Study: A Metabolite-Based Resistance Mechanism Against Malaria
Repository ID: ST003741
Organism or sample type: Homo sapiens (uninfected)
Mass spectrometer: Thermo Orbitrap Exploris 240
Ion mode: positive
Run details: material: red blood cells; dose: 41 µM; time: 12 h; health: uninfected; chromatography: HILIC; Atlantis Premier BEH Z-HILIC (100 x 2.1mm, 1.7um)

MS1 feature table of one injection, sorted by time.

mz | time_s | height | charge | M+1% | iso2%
122.0962 | 113 | 1.2e5 | - | - | -
168.0606 | 114 | 7.2e4 | - | - | -
111.0915 | 114 | 2.9e5 | - | - | -
184.0965 | 114 | 1.0e5 | - | - | -
171.1489 | 115 | 2.8e5 | - | - | -
176.0737 | 116 | 5.3e5 | 1 | 8 | -
195.1225 | 116 | 4.5e5 | - | - | -
314.1806 | 116 | 1.5e5 | 1 | 14 | -
180.0808 | 117 | 5.5e5 | 1 | 4 | 5
266.1384 | 117 | 1.2e5 | - | - | -
230.0955 | 117 | 7.8e4 | - | - | -
697.2101 | 121 | 5.5e4 | - | - | -
244.1540 | 122 | 2.3e5 | - | - | -
160.1079 | 122 | 9.3e4 | - | - | -
322.1427 | 122 | 7.1e4 | - | - | -
97.0758 | 124 | 1.6e5 | - | - | -
116.1068 | 124 | 6.9e4 | - | - | -
267.1452 | 124 | 6.1e4 | - | - | -
397.1535 | 125 | 6.9e4 | - | - | -
380.2556 | 126 | 5.6e4 | - | - | -
353.0474 | 126 | 1.0e5 | 1 | 23 | -
692.1843 | 127 | 6.4e4 | 1 | 47 | -
246.2061 | 128 | 6.8e4 | - | - | -
393.3386 | 128 | 5.8e4 | - | - | -
274.1394 | 128 | 5.7e4 | - | - | -
298.1857 | 129 | 9.1e4 | - | - | -
270.1545 | 130 | 6.4e4 | - | - | -
114.0660 | 131 | 2.7e5 | - | - | -
100.1119 | 131 | 1.5e5 | - | - | -
253.1279 | 131 | 5.5e4 | - | - | -
218.1384 | 132 | 5.3e5 | - | - | -
171.1489 | 133 | 2.8e5 | - | - | -
275.1099 | 134 | 6.4e4 | - | - | -
347.1233 | 135 | 1.5e5 | 1 | 20 | -
242.1749 | 136 | 5.4e4 | - | - | -
152.0704 | 137 | 2.4e5 | 1 | 11 | -
120.0653 | 137 | 1.2e5 | - | - | -
118.1224 | 138 | 2.3e5 | - | - | -
139.0500 | 139 | 3.9e5 | 1 | 9 | -
194.1173 | 139 | 2.4e5 | - | - | -
